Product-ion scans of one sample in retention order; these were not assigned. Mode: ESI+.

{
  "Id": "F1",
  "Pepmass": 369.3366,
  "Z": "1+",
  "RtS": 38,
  "x": [56.978, 73.033, 81.091, 91.029, 100.999, 148.992, 159.016, 166.966, 169.042, 225.034, 226.959, 264.749, 281.047, 283.114, 299.056, 299.977, 327.131, 327.661],
  "rel": [155, 598, 126, 510, 267, 9238, 109, 7563, 167, 681, 113, 119, 1918, 470, 10000, 174, 3843, 186]
}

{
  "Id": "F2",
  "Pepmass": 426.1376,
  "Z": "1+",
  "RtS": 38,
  "x": [56.964, 68.990, 71.041, 81.055, 97.098, 111.151, 121.097, 139.108, 148.995, 157.009, 167.101, 185.122, 203.086, 203.972, 205.154],
  "rel": [892, 127, 1328, 222, 268, 153, 1012, 2837, 275, 241, 221, 2659, 10000, 139, 101]
}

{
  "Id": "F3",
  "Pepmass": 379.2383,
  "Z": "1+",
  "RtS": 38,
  "x": [71.003, 89.036, 94.989, 100.113, 114.970, 125.037, 135.125, 141.137, 179.150, 179.951, 223.187, 225.751, 231.968, 238.989, 250.076, 250.931, 283.129, 308.122, 314.874, 319.209, 320.973, 323.168, 331.216, 332.969, 334.303, 342.984, 343.297, 361.025],
  "rel": [5206, 2567, 2740, 3682, 2530, 5202, 4608, 3766, 3326, 4044, 2706, 3681, 8324, 2584, 6142, 5495, 5796, 6759, 2473, 6192, 2382, 3102, 2719, 4798, 2982, 2589, 2483, 10000]
}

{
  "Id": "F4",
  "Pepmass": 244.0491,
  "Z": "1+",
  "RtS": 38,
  "x": [54.941, 57.926, 72.928, 81.053, 82.983, 95.060, 100.101, 111.995, 115.885, 123.112, 129.928, 131.928, 141.106, 141.861, 155.152, 157.933, 159.899, 161.983, 170.077, 180.041, 188.115, 191.097, 198.021, 213.956, 216.029, 225.819, 226.131, 231.977],
  "rel": [8511, 257, 2925, 217, 10000, 525, 278, 750, 270, 346, 573, 429, 363, 269, 355, 642, 3298, 341, 569, 471, 343, 228, 484, 298, 960, 652, 867, 251]
}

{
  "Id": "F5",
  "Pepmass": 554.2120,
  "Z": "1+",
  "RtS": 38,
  "x": [91.005, 148.984, 150.892, 168.983, 211.168, 221.030, 222.198, 223.065, 224.185, 225.084, 226.992, 239.016, 240.139, 241.024, 241.890, 243.239, 297.208, 300.028, 301.095, 301.950, 302.928, 355.081, 371.171, 371.898, 373.163, 413.197, 444.839, 486.170],
  "rel": [1868, 1659, 1534, 1866, 1544, 2454, 1722, 10000, 1825, 5210, 5103, 4199, 4717, 5200, 2045, 1482, 1805, 1542, 2520, 2375, 1646, 2932, 1864, 1390, 2517, 1389, 1451, 1633]
}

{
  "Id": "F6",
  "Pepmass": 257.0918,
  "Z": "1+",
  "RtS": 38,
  "x": [54.960, 57.014, 66.954, 68.965, 71.062, 81.054, 82.927, 85.050, 90.940, 95.043, 105.127, 108.038, 111.070, 122.099, 129.067, 135.921, 142.059, 158.984, 169.015, 170.929, 172.906, 183.081, 192.969, 199.060, 201.094, 210.935, 239.172, 257.088],
  "rel": [2739, 6802, 1331, 2300, 3379, 1753, 2482, 3213, 1206, 2133, 1207, 7710, 2109, 1663, 951, 3350, 2915, 1037, 1357, 1223, 1537, 965, 953, 1162, 1246, 1293, 1429, 10000]
}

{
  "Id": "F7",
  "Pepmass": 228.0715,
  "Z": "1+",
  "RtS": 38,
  "x": [54.945, 57.003, 59.922, 67.040, 69.083, 70.006, 70.962, 73.040, 73.979, 81.073, 83.086, 83.986, 84.905, 88.088, 92.958, 95.026, 96.991, 99.014, 105.081, 108.046, 109.086, 112.063, 123.155, 154.944, 172.154, 175.180, 199.962, 210.254],
  "rel": [10000, 1762, 2365, 580, 942, 389, 1513, 1785, 533, 1228, 3695, 3371, 616, 2265, 389, 1701, 463, 390, 778, 478, 2022, 351, 457, 504, 601, 559, 1051, 765]
}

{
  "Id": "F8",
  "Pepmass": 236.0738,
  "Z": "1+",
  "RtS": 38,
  "x": [56.968, 58.921, 73.008, 87.069, 88.924, 94.947, 98.909, 103.981, 106.931, 108.076, 114.949, 122.042, 128.835, 138.078, 143.049, 149.003, 150.145, 160.065, 163.982, 165.832, 178.113, 181.128, 182.062, 208.185, 209.124, 210.014, 220.764, 221.105],
  "rel": [5732, 8545, 2791, 2384, 1132, 1667, 1448, 3191, 1019, 1019, 1191, 6597, 912, 3035, 2598, 1192, 1052, 3601, 10000, 1896, 3503, 2656, 7827, 1200, 914, 1652, 1843, 4619]
}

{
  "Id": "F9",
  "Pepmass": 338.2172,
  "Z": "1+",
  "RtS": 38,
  "x": [56.896, 59.004, 82.935, 86.999, 99.058, 101.031, 112.923, 120.125, 121.105, 128.873, 144.894, 149.034, 157.151, 171.188, 173.167, 185.147, 194.946, 219.750, 228.104, 240.218, 240.957, 243.282, 256.156, 258.831, 278.213, 291.888, 301.945, 320.197],
  "rel": [1746, 2734, 862, 1875, 746, 10000, 1083, 803, 750, 859, 1040, 900, 807, 887, 664, 720, 677, 839, 815, 898, 808, 656, 1316, 647, 842, 1140, 878, 762]
}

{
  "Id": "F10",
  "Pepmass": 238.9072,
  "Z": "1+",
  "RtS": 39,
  "x": [54.973, 56.998, 59.024, 69.067, 70.925, 73.033, 80.900, 83.061, 89.002, 90.972, 95.128, 97.058, 105.023, 109.098, 119.029, 120.994, 123.067, 133.087, 135.026, 142.912, 149.139, 151.025, 154.913, 160.909, 162.963, 167.213, 183.068, 221.029],
  "rel": [772, 1748, 1038, 734, 528, 4234, 695, 439, 2752, 6094, 934, 477, 3513, 1122, 490, 412, 1588, 1284, 419, 395, 764, 762, 404, 473, 1283, 588, 447, 10000]
}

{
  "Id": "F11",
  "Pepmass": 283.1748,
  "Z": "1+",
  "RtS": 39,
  "x": [54.962, 57.007, 69.048, 71.046, 83.104, 88.096, 97.082, 142.037, 269.189],
  "rel": [1044, 292, 158, 140, 176, 3525, 184, 10000, 104]
}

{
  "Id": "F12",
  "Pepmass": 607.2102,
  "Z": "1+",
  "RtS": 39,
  "x": [73.064, 141.889, 148.996, 166.946, 221.075, 222.008, 225.023, 226.052, 227.006, 228.027, 239.020, 240.087, 292.153, 295.058, 296.044, 298.986, 300.109, 309.895, 322.910, 359.026, 359.904, 371.237, 449.493, 449.807, 462.138, 508.552, 544.614, 545.973],
  "rel": [1512, 1212, 2312, 2328, 6060, 4390, 8301, 3430, 1649, 1256, 10000, 3167, 1748, 2810, 3696, 3867, 3269, 2737, 1230, 1299, 1681, 1730, 5059, 2054, 1769, 1172, 1366, 1493]
}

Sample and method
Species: Homo sapiens
Instrument: Orbitrap Eclipse
Sample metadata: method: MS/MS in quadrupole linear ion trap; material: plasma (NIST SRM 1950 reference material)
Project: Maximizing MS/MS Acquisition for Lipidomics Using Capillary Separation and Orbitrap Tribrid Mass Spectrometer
